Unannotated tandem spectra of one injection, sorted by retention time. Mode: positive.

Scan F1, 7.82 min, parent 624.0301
strong (>30%): 622.0289
medium (5-30%): 477.9883 540.0045
weak (<5%): 331.9520 393.9714 413.9765 415.9741 455.9875 475.9922 558.0164 624.0349

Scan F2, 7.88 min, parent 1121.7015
strong (>30%): 120.0810 129.1012 136.0754 143.1182 183.1523 201.0687 204.1326 242.1478 285.1983 298.2138 313.1837 314.1168 314.1548 315.1294 317.2151 318.1821 326.1694 327.1714 343.1972 388.2506 429.1809 454.2334 517.2943 525.2628 591.2681 631.3342 741.3256 742.4117 794.3943 795.4048 907.4775 908.4877 1020.5591 1021.5702 1091.6116 1092.6133

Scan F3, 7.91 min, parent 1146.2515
strong (>30%): 120.0809 243.1320 255.0978 273.1080 358.1990 386.1904 387.1981 515.2336 598.2725 616.2711 669.2994 884.4724 1043.0402 1043.5533
medium (5-30%): 121.0842 129.1018 144.0659 189.0684 203.0811 212.0982 215.1389 217.0824 235.1135 256.1003 274.1044 302.1390 320.1074 354.1671 363.1671 516.2271 599.2795 670.3100 687.3264 791.9073 792.4001 969.5149

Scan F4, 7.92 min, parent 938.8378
strong (>30%): 120.0799 129.1022 173.0926 217.0839 247.1427 255.0972 261.1584 273.1059 386.1883 669.3089 919.9929
medium (5-30%): 126.0557 127.0825 136.0738 145.0944 189.0700 199.1775 203.0818 213.1575 215.1399 219.1492 235.1075 260.1046 274.1083 302.1494 317.2160 320.1099 360.2322 364.1466 387.1916 388.2581 598.2668 791.9095 884.4482 919.4631 920.9769

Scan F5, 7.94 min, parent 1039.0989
strong (>30%): 104.0535 120.0807 129.1023 160.0787 199.1826 200.1393 201.1184 215.1390 217.0831 219.1475 235.1120 244.0911 255.0998 362.1360 369.1705 388.2586 622.0206 920.4809 969.5058
medium (5-30%): 101.0678 121.0863 159.0748 185.1734 241.0802 243.1334 247.1428 273.1041 289.1551 295.1087 317.2226 344.1270 589.2751 644.3508 884.4661 885.4787 919.9460

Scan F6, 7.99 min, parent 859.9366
strong (>30%): 120.0809 129.1023 136.0746 219.1503 247.1417 255.0974 302.1523 791.9083
medium (5-30%): 110.0718 121.0836 126.0534 144.0630 157.1307 171.1117 173.0952 199.1786 200.0989 215.1372 217.0846 231.1214 233.1641 235.1071 274.1123 284.1246 318.1820 320.1112 332.1202 358.1960 386.1920 387.1956 415.2208 433.1820 474.1907 598.2678 669.3013 792.3950

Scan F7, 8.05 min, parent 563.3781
strong (>30%): 563.3768
medium (5-30%): 110.0757 130.9930 177.9134 185.1532 187.0727 218.9880 238.9651 239.9568 270.8978 271.8748 301.3606 306.9836 313.1960 314.9254 348.7804 350.8575 357.2909 361.9882 378.3665 394.7451 397.8672 400.7226 406.4680 410.9784 432.5289 439.1430 439.4642 445.0978 455.7927 456.8257 460.2436 466.7047 467.7932 482.0753 520.0333

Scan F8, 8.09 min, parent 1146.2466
strong (>30%): 120.0818 255.0965 273.1060 358.1959 386.1899 387.1935 598.2684 669.3096
medium (5-30%): 102.0535 126.0564 129.1033 145.0967 173.0918 189.0677 199.1805 213.0884 215.1420 217.0820 219.1477 243.1321 247.1438 256.1036 274.1096 302.1499 326.1758 388.2605 515.2287 599.2796 616.2734 671.3016 791.9000 1042.5559 1043.5552 1092.0797 1092.5818 1093.5752

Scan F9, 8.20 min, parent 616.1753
strong (>30%): 557.1642 616.1771
medium (5-30%): 231.1328 292.9350 334.3808 388.3183 396.2372 400.2327 447.9281 486.8237 495.4818 498.9686 516.6213 556.1909 558.1683 559.1714 614.1792
weak (<5%): 162.8725 251.9634 279.9009 309.1949 358.8768 374.8017 432.8265 435.8004 436.3611 443.8810 459.9917 480.9878 487.2321 499.1433 512.7700 524.9554 540.0153 565.7313 588.4205

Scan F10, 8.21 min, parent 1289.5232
strong (>30%): 255.0986 273.1102 358.2009 386.1887 515.2324 598.2719 669.3035 1092.5828
medium (5-30%): 102.0552 120.0785 126.0572 129.0965 136.0771 225.1205 243.1358 247.1432 372.1748 387.1926 390.1969 391.1485 516.3617 576.3056 616.2815 617.2684 670.3162 687.3141 886.4742 919.4838 919.9933 1042.5168 1042.5627 1043.5696 1092.0898 1093.0803 1167.6141 1270.6791

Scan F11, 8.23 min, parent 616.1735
strong (>30%): 557.1625 558.1617 616.1716
medium (5-30%): 202.9529 208.9939 212.9193 252.0770 283.0562 290.9490 337.2619 342.8513 350.7865 359.4009 421.7968 434.7746 440.2195 448.3197 497.1176 497.9700 498.1447 500.1441 504.0372 526.8128 527.6216 528.1613 538.6318 555.1687 614.1818
weak (<5%): 102.0585 185.0935 218.0259 312.9154 467.0056 472.8082 512.1030 540.0369

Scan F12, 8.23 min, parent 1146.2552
strong (>30%): 120.0794 255.0956 273.1075 302.1418 358.1981 386.1933 515.2314 598.2679 669.3022
medium (5-30%): 104.0518 126.0557 136.0708 173.0906 186.0885 189.0713 203.0818 219.1464 235.1046 243.1334 256.1009 274.1031 284.1245 364.1476 389.2148 490.2337 516.2317 544.2058 599.2732 616.2726 670.3097 687.3160 875.3720 919.4659 1043.0574 1043.5542 1044.5636

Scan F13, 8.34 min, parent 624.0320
strong (>30%): 622.0290
medium (5-30%): 477.9878 540.0059
weak (<5%): 393.9702 413.9765 415.9707 475.9939 541.0112 558.0162 624.0310

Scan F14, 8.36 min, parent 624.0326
strong (>30%): 622.0289
medium (5-30%): 540.0051
weak (<5%): 393.9702 415.9708 455.9877 475.9926 477.9896 541.0059 558.0148 624.0340

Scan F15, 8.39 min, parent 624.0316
strong (>30%): 622.0282
medium (5-30%): 477.9893 540.0059
weak (<5%): 289.9412 393.9707 413.9771 455.9884 475.9935 541.0071 558.0140 624.0338

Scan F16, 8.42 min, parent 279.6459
strong (>30%): 104.1064 112.9927 136.9288 162.9454 180.9552 184.0733
medium (5-30%): 67.0005 89.9620 98.9698 112.0135 116.9257 118.9214 125.0001 130.9982 135.9216 135.9454 136.9987 139.0093 152.0454 154.9413 156.8913 163.0186 166.0594 169.9035 181.0302 186.0994 190.9635 192.9540 198.9679 201.0493 208.0062 210.9642 212.9803 213.9224 228.9759 240.0991

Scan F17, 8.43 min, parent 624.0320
strong (>30%): 622.0283
medium (5-30%): 477.9899 540.0061 558.0146
weak (<5%): 331.9524 393.9696 415.9716 455.9857 475.9930 541.0098 624.0338

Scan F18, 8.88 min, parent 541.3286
strong (>30%): 104.1066 485.2624
medium (5-30%): 146.9816 184.0727 240.0999 339.2880 457.2011 475.2113 486.2673 504.3442
weak (<5%): 105.1089 125.0018 162.9454 192.9561 198.9650 212.0492 216.9790 254.9921 321.2086 334.9600 339.2234 340.2948 347.4105 357.2330 372.1798 441.2110 451.2228 483.2416 485.1173 493.2148 504.2651 505.2703 505.3036 511.7912 512.2961 541.3300

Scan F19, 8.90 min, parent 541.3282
strong (>30%): 104.1064 485.2619
medium (5-30%): 146.9815 184.0726 339.2883 486.2653 504.3310 511.7872 541.3315
weak (<5%): 105.1137 109.0977 123.1175 162.9426 176.9908 180.9611 185.0787 195.9183 240.0969 247.0186 254.9908 294.0328 321.2119 330.9324 339.2219 340.2932 347.0320 349.1187 361.2773 441.2285 460.2137 475.2088 505.2848 505.3523 510.8561 522.3654 528.9118

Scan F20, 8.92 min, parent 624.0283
strong (>30%): 622.0281
medium (5-30%): 477.9910 540.0048
weak (<5%): 331.9548 393.9703 413.9738 455.9876 475.9944 558.0159 624.0334

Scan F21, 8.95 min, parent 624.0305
strong (>30%): 622.0281
medium (5-30%): 477.9903 540.0060
weak (<5%): 393.9689 413.9779 455.9861 475.9935 541.0056 558.0161 624.0336

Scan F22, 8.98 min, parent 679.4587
strong (>30%): 679.4586
medium (5-30%): 104.1063 146.9766 154.0571 159.0884 176.0971 183.1115 196.1329 240.1389 248.0833 288.9497 313.0283 334.4027 357.9688 372.2018 398.9716 448.3454 457.7792 465.7209 478.6818 485.2754 495.7256 502.8409 507.9413 526.3565 528.9898 544.3137 546.9086 548.2875 556.6042 584.6516 586.2407 621.1663 622.0219 638.8143 649.6344

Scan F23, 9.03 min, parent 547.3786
strong (>30%): 547.3801
medium (5-30%): 104.1084 125.0107 146.9840 179.9709 184.0742 267.8993 339.2864 341.0190 355.2367 441.1973 443.5375 445.5265 453.9380 459.2191 460.2171 477.2231 478.2336 485.2603 502.2557 544.3301
weak (<5%): 185.0747 187.9231 195.0141 207.9769 210.8626 285.0254 302.9210 347.3400 351.1821 389.3664 434.0284 463.2032 471.2304 479.3266 486.2672

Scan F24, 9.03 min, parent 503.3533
strong (>30%): 503.3524
medium (5-30%): 339.2826 443.2633 459.2589
weak (<5%): 129.1229 139.0212 148.0451 152.1486 163.1496 184.0720 210.9638 214.0216 231.0301 240.1049 259.0480 264.9529 275.1137 275.9230 276.8064 296.1664 297.9776 313.9939 314.8833 317.9952 333.9226 335.4153 339.2923 347.1509 351.6559 365.3004 399.8349 429.1908 433.7921 478.2187 494.1230 501.0485

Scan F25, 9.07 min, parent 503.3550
strong (>30%): 503.3524
medium (5-30%): 110.9545 119.0877 143.9999 158.9971 166.0656 172.0690 181.0273 184.0782 185.0801 189.0124 195.0252 203.1317 225.9220 240.8765 254.9927 269.0408 271.0978 275.8635 301.0031 314.7985 330.0497 365.2997 365.4215 380.3785 397.8276 407.0301 415.6762 425.9643 432.3011 434.1237 459.2440 471.8138 474.7146 481.1627 483.8031

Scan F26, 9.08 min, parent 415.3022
strong (>30%): 415.3015
medium (5-30%): 116.9776 136.9215 138.9555 154.9972 155.9328 156.8936 167.0339 167.0827 175.9413 185.0151 189.9255 238.9375 255.9183 265.2542 295.1969 317.8035 324.8386 328.2263 329.9666 337.1013 351.1552 369.1648 379.1377 387.1702
weak (<5%): 156.9908 160.9959 161.1272 174.8975 190.9527 194.9668 221.9876 240.1110 288.8550 325.9120 335.1237

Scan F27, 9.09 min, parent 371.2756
strong (>30%): 371.2762
medium (5-30%): 121.1008 153.9781 228.9595 229.9181 237.0462 237.1197 237.9111 239.9445 243.9410 247.9278 269.1417 284.1523 286.2092 287.9729 288.9261 291.1563 297.9947 298.0531 299.9734 302.7962 306.8687 309.9619 311.0034 313.9480 350.9509

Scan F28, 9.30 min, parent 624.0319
strong (>30%): 622.0286
medium (5-30%): 477.9870 540.0057 558.0168
weak (<5%): 331.9526 393.9698 413.9753 455.9866 475.9943 624.0319

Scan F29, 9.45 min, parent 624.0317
strong (>30%): 622.0292
medium (5-30%): 540.0061
weak (<5%): 331.9512 393.9717 475.9944 477.9874 558.0146 624.0341

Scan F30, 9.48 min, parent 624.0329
strong (>30%): 622.0296
medium (5-30%): 540.0042 558.0165
weak (<5%): 331.9522 393.9726 413.9809 415.9740 455.9861 475.9926 477.9877 541.0092 624.0299

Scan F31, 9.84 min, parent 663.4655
strong (>30%): 622.0274 663.4647
medium (5-30%): 139.1057 173.0808 184.0732 199.1069 212.1000 215.9124 216.0235 237.9909 240.8795 290.9288 343.2976 356.1674 359.8729 370.7939 384.7733 388.7813 395.6671 421.7685 437.8595 440.9634 443.1979 445.1861 462.9376 471.0748 474.2593 481.9924 500.2780 508.1836 521.0460 535.7077 599.0360 622.0971 623.0376 641.0143

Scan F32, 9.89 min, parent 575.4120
strong (>30%): 575.4128
medium (5-30%): 153.0903 159.1175 168.9582 170.9639 185.0720 204.0009 206.9906 244.8277 289.8503 295.2286 297.9191 303.0976 310.0179 332.3569 339.0737 353.8987 369.2014 369.8786 385.3865 399.8745 402.0584 405.2332 407.4076 412.8649 416.0698 416.7643 421.6909 436.6693 440.2908 441.8540 468.2066 468.9433 476.3116 492.9865 519.2712

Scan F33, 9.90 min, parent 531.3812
strong (>30%): 531.3805
medium (5-30%): 118.9249 155.0071 168.9560 171.9828 195.0047 201.0240 206.9729 214.8492 271.9077 300.0424 321.2063 322.8079 326.9331 333.7261 343.3124 374.9097 376.2249 385.1365 389.0011 390.8128 399.8666 417.2317 428.2964 431.9820 433.2036 443.3279 443.6715 448.9987 458.2179 462.9890 468.7235 475.2073 476.7330 489.2204 529.3881

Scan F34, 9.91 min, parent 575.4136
strong (>30%): 575.4092
medium (5-30%): 116.9752 136.0639 178.0037 183.8394 184.0755 214.9279 217.9937 222.7800 262.8899 265.9482 312.9226 313.2797 317.9276 335.1855 339.3522 345.0402 352.1261 370.9701 374.2933 378.1652 386.1603 388.8872 391.7733 404.7965 406.7931 451.5410 454.9857 475.0267 493.7113 510.2943 518.6046 519.8926 526.8679 531.1661 551.8110

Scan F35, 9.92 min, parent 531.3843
strong (>30%): 531.3866
medium (5-30%): 105.1090 115.9657 150.9474 168.9596 186.9690 198.0076 206.9705 244.9740 253.8339 265.9449 322.9044 324.0820 341.8683 376.0649 413.3178 433.1937 435.9915 471.2276 475.2066 490.1711 492.0280 498.7744
weak (<5%): 192.9959 240.9938 316.8497 322.3074 336.2795 359.2282 365.9427 423.3680 423.8965 437.3806 452.9461 453.4164 456.9193

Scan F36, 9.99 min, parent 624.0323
strong (>30%): 622.0287
medium (5-30%): 477.9901 540.0058 558.0175
weak (<5%): 393.9700 413.9753 455.9860 475.9925 624.0309

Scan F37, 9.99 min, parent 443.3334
strong (>30%): 443.3340
medium (5-30%): 92.9406 112.9952 136.9205 154.9345 169.9972 172.9473 176.9856 187.0401 188.9530 202.9531 203.9267 212.0405 225.0613 232.8547 233.0643 233.8214 258.9519 261.1375 269.8638 299.8769 299.9252 304.1831 312.8664 320.0889 337.3791 355.2291 358.3342 379.0095 383.4121 413.7874 417.4024 423.1512 428.8321 439.1557 441.4233

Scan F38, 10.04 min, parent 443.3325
strong (>30%): 443.3312
medium (5-30%): 196.8834 335.1638 359.2477
weak (<5%): 135.9200 136.0592 137.8480 142.0624 152.9672 159.0071 176.9909 179.9875 189.1692 210.9290 232.0445 233.0795 240.0493 251.8845 261.1272 268.0555 281.8389 286.8426 294.9893 309.1215 314.8337 318.9541 322.3432 331.8129 333.8534 337.8326 351.0403 379.1916 399.2977 401.2248 425.9848 435.1734

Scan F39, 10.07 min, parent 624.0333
strong (>30%): 622.0286
medium (5-30%): 477.9886 540.0070
weak (<5%): 331.9527 393.9721 413.9757 455.9864 475.9917 541.0094 558.0173 624.0326

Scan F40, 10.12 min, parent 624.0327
strong (>30%): 622.0286
medium (5-30%): 477.9879 540.0048 558.0154
weak (<5%): 393.9715 413.9763 415.9723 455.9868 475.9928 541.0046 624.0304

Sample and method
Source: Homo sapiens
MS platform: maXis
Material: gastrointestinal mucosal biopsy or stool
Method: aqueous extract, maXis
Project: Human dataset
Keywords: Human, Gastrointestinal tract
